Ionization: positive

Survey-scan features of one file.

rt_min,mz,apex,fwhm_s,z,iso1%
16.52,507.463,9.3e1,11,-,-
16.52,540.542,8.5e1,12,-,-
16.52,584.489,8.5e1,7,-,-
16.52,512.513,6.7e1,11,-,-
16.52,617.585,5.4e1,6,-,-
16.53,507.454,8.7e1,3,-,-
16.53,411.358,7.8e1,3,-,-
16.53,478.433,7.7e1,5,-,-
16.53,660.638,7.1e1,20,-,-
16.53,102.085,6.9e1,6,-,-
16.53,457.353,5.7e1,7,-,-
16.53,406.351,4.6e1,3,-,-
16.53,139.987,3.2e1,5,-,-
16.53,587.489,1.1e2,3,-,-
16.53,521.472,1.1e2,14,-,-
16.53,423.357,1.0e2,9,-,-
16.53,547.478,9.9e1,4,-,-
16.53,648.632,9.7e1,4,-,-
16.53,506.462,9.2e1,18,-,-
16.53,532.481,9.0e1,5,-,-
16.53,504.441,7.9e1,5,-,-
16.53,596.606,7.6e1,3,-,-
16.53,583.492,6.9e1,5,-,-
16.53,490.423,6.8e1,11,-,-
16.53,717.580,6.1e1,7,-,-
16.53,434.369,6.0e1,2,-,-
16.53,514.435,6.0e1,8,-,-
16.53,766.527,4.7e1,6,-,-
16.53,555.570,4.1e1,7,-,-
16.54,618.583,1.2e2,3,-,-
16.54,452.403,1.1e2,22,-,-
16.54,588.539,1.1e2,2,-,-
16.54,698.594,9.1e1,6,-,-
16.54,541.441,7.6e1,9,-,-
16.54,433.351,5.5e1,8,-,-
16.55,545.475,9.1e1,3,-,-
16.55,721.501,8.3e1,7,-,-
16.55,501.408,7.8e1,9,-,-
16.55,367.312,7.6e1,4,-,-
16.55,715.592,7.5e1,6,-,-
16.55,533.370,5.3e1,3,-,-
16.55,704.686,4.6e1,4,-,-
16.55,729.587,4.3e1,6,-,-
16.55,688.680,3.8e1,7,-,-
16.56,380.323,8.8e1,4,-,-
16.56,503.428,8.7e1,12,-,-
16.56,565.544,8.6e1,9,-,-
16.56,568.470,8.4e1,12,-,-
16.56,579.568,7.7e1,4,-,-
16.56,544.473,6.7e1,11,-,-
16.56,630.592,6.7e1,7,-,-
16.56,747.577,6.3e1,19,-,-
16.56,597.614,3.7e1,7,-,-
16.57,512.418,1.1e2,8,-,-
16.57,608.608,1.1e2,9,-,-
16.57,714.580,1.1e2,14,-,-
16.57,449.378,1.0e2,21,-,-
16.57,495.448,9.1e1,3,-,-
16.57,473.373,8.1e1,8,-,-
16.57,741.627,3.9e1,5,-,-
16.57,384.349,3.6e1,5,-,-
16.58,542.432,1.2e2,17,-,-
16.58,595.500,7.8e1,7,-,-
16.58,699.580,7.3e1,4,-,-
16.58,619.592,7.2e1,4,-,-
16.58,677.464,6.2e1,6,-,-
16.58,511.396,4.7e1,4,-,-
16.58,834.645,4.6e1,5,-,-
16.58,432.350,3.3e1,5,-,-
16.59,391.293,1.2e2,21,-,-
16.59,735.460,1.2e2,3,-,-
16.59,594.576,1.1e2,5,-,-
16.59,618.591,1.1e2,4,-,-
16.59,670.555,1.0e2,10,-,-
16.59,487.375,9.7e1,2,-,-
16.59,546.487,9.0e1,7,-,-
16.59,688.522,6.8e1,5,-,-
16.59,488.393,5.9e1,7,-,-
16.59,768.644,4.3e1,3,-,-
16.59,365.289,3.7e1,7,-,-
16.59,556.455,1.2e2,9,-,-
16.59,703.559,1.2e2,5,-,-
16.59,616.476,1.1e2,5,-,-
16.59,628.534,1.1e2,6,-,-
16.59,601.510,1.0e2,4,-,-
16.59,543.448,1.0e2,11,-,-
16.59,602.554,9.4e1,6,-,-
16.59,627.533,9.4e1,19,-,-
16.59,517.446,9.3e1,11,-,-
16.59,467.431,8.9e1,3,-,-
16.59,501.401,8.6e1,8,-,-
16.59,616.580,8.2e1,15,-,-
16.59,411.365,7.5e1,8,-,-
16.59,605.579,7.4e1,4,-,-
16.59,412.387,5.8e1,8,-,-
16.59,426.397,5.8e1,9,-,-
16.59,730.588,5.3e1,6,-,-
16.59,398.369,4.2e1,6,-,-
16.59,322.294,3.9e1,7,-,-
16.59,369.321,3.9e1,3,-,-
16.59,345.241,3.2e1,4,-,-
16.60,571.471,1.3e2,9,-,-
16.60,512.421,1.2e2,5,-,-
16.60,671.565,8.0e1,8,-,-
16.60,461.383,7.8e1,9,-,-
16.60,644.499,7.6e1,14,-,-
16.60,498.500,5.3e1,9,-,-
16.60,355.294,4.7e1,7,-,-
16.60,442.357,3.5e1,6,-,-
16.60,215.127,3.4e1,7,-,-
16.60,700.205,3.3e1,3,-,-
16.60,679.445,3.2e1,4,-,-
16.61,509.467,9.6e1,4,-,-
16.61,499.400,9.2e1,16,-,-
16.61,532.472,9.1e1,5,-,-
16.61,493.442,9.0e1,18,-,-
16.61,473.366,8.5e1,7,-,-
16.61,640.564,7.9e1,5,-,-
16.61,462.399,7.3e1,14,-,-
16.61,553.461,6.6e1,3,-,-
16.61,653.547,4.9e1,4,-,-
16.62,668.206,1.1e2,3,-,-
16.62,670.575,1.1e2,8,-,-
16.62,634.617,1.0e2,4,-,-
16.62,582.492,1.0e2,5,-,-
16.62,648.630,1.0e2,7,-,-
16.62,669.200,9.8e1,4,1,68
16.62,453.406,8.6e1,9,-,-
16.62,530.441,8.6e1,3,-,-
16.62,545.462,8.4e1,4,-,-
16.62,558.488,7.9e1,9,-,-
16.62,597.500,7.2e1,5,-,-
16.62,630.600,7.0e1,7,-,-
16.62,674.651,6.3e1,11,-,-
16.62,618.468,6.1e1,6,-,-
16.62,352.298,4.5e1,6,-,-
16.62,633.435,4.4e1,5,-,-
16.63,557.457,1.1e2,18,-,-
16.63,548.501,1.1e2,4,-,-
16.63,608.611,9.3e1,4,-,-
16.63,547.482,9.0e1,5,-,-
16.63,513.422,8.5e1,8,-,-
16.63,506.455,8.4e1,7,-,-
16.63,698.608,8.0e1,12,-,-
16.63,575.525,7.8e1,9,-,-
16.63,676.662,7.0e1,9,-,-
16.63,726.618,5.9e1,3,-,-
16.63,687.583,5.8e1,4,-,-
16.63,367.314,5.6e1,4,-,-
16.63,638.660,5.5e1,9,-,-
16.63,336.294,4.4e1,8,-,-
16.64,559.471,9.6e1,3,-,-
16.64,465.411,8.1e1,3,-,-
16.64,555.456,7.1e1,7,-,-
16.64,502.413,6.9e1,4,-,-
16.64,433.345,6.0e1,6,-,-
16.64,596.506,5.5e1,4,-,-
16.64,725.596,5.3e1,4,-,-
16.64,772.604,4.7e1,4,-,-
16.64,684.213,3.2e1,5,-,-
16.65,459.354,9.2e1,3,-,-
16.65,477.411,9.0e1,9,-,-
16.65,646.619,9.0e1,14,-,-
16.65,519.462,8.5e1,7,-,-
16.65,636.631,8.0e1,4,-,-
16.65,574.442,7.8e1,7,-,-
16.65,621.602,7.8e1,4,-,-
16.65,371.287,7.2e1,4,-,-
16.65,567.475,6.1e1,4,-,-
16.65,354.291,6.1e1,7,-,-
16.65,389.285,4.9e1,17,-,-
16.65,791.610,4.3e1,7,-,-
16.65,382.346,3.6e1,4,-,-
16.65,537.497,1.0e2,7,-,-
16.65,496.479,9.1e1,6,-,-
16.65,490.431,8.0e1,8,-,-
16.65,464.409,7.8e1,15,-,-
16.65,439.391,7.8e1,26,-,-
16.65,742.629,5.9e1,7,-,-
16.65,641.560,5.8e1,5,-,-
16.65,726.633,5.5e1,3,-,-
16.65,788.315,4.8e1,3,-,-
16.66,531.435,1.2e2,5,-,-
16.66,521.468,1.2e2,6,-,-
16.66,450.404,1.2e2,17,-,-
16.66,530.429,1.0e2,4,-,-
16.66,630.587,7.1e1,3,-,-
16.66,377.307,6.8e1,4,-,-
16.66,644.612,6.6e1,5,-,-
16.66,554.459,5.9e1,7,-,-
16.66,673.557,5.5e1,3,-,-
16.66,747.571,5.4e1,3,-,-
16.66,704.700,4.6e1,6,-,-
16.66,353.292,4.1e1,4,-,-
16.67,436.385,1.2e2,26,-,-
16.67,423.355,1.1e2,19,-,-
16.67,479.428,8.8e1,8,-,-
16.67,517.443,8.6e1,4,-,-
16.67,533.474,7.7e1,9,-,-
16.67,544.475,6.6e1,10,-,-
